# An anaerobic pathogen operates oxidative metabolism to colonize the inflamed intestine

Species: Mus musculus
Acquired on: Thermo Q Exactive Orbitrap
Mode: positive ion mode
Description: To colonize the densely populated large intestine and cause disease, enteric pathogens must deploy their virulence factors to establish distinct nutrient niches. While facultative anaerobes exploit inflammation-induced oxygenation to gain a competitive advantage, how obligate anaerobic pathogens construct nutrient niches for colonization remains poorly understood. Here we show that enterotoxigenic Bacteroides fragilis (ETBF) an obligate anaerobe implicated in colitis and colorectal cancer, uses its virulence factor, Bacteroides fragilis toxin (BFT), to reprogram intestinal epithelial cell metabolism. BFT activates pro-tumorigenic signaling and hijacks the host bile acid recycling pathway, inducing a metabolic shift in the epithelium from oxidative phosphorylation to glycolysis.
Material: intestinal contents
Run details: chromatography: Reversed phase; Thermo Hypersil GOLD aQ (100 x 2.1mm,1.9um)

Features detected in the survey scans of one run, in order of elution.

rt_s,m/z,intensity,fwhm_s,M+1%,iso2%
348,410.1558,9.2e5,6,22,-
349,530.2459,1.1e6,3,20,4
349,118.0862,1.8e6,1,-,-
350,254.1024,1.9e6,3,13,-
350,118.0862,2.0e6,2,-,-
350,310.1471,1.4e6,4,17,5
350,247.1078,9.5e5,4,14,-
351,342.1759,1.7e6,3,16,-
352,263.1027,1.4e6,3,14,-
352,245.1861,3.9e6,3,13,-
354,293.0996,1.0e6,3,14,-
354,288.1443,2.6e6,3,14,-
355,448.2192,2.2e6,3,22,3
355,428.7482,1.6e6,2,39,-
355,222.0763,2.7e6,3,11,-
355,147.0442,2.3e6,2,9,-
356,85.0849,9.8e5,3,-,-
356,118.0862,1.8e6,3,-,-
358,316.2231,1.4e6,3,16,-
359,391.1952,3.8e6,2,54,-
359,422.7573,2.5e6,3,45,-
359,586.2893,4.8e6,2,58,-
359,118.0862,2.0e6,3,-,-
359,467.2502,1.4e6,3,24,-
359,346.1973,1.2e6,3,16,-
360,504.7353,1.2e6,9,-,-
361,396.1402,2.0e6,6,20,-
361,295.1653,1.8e6,3,17,-
362,215.0817,8.4e5,6,15,-
362,360.2127,1.4e6,3,17,-
363,795.4721,1.0e6,3,40,12
363,346.2336,9.4e5,3,20,-
364,330.1658,1.1e6,3,15,-
365,217.0973,1.8e6,3,13,-
366,118.0862,1.9e6,6,-,-
366,307.0924,1.0e6,3,16,-
366,409.2155,1.7e6,3,22,5
366,319.2108,1.6e6,3,36,-
366,404.1928,1.3e6,3,22,-
366,455.2136,9.6e5,3,20,6
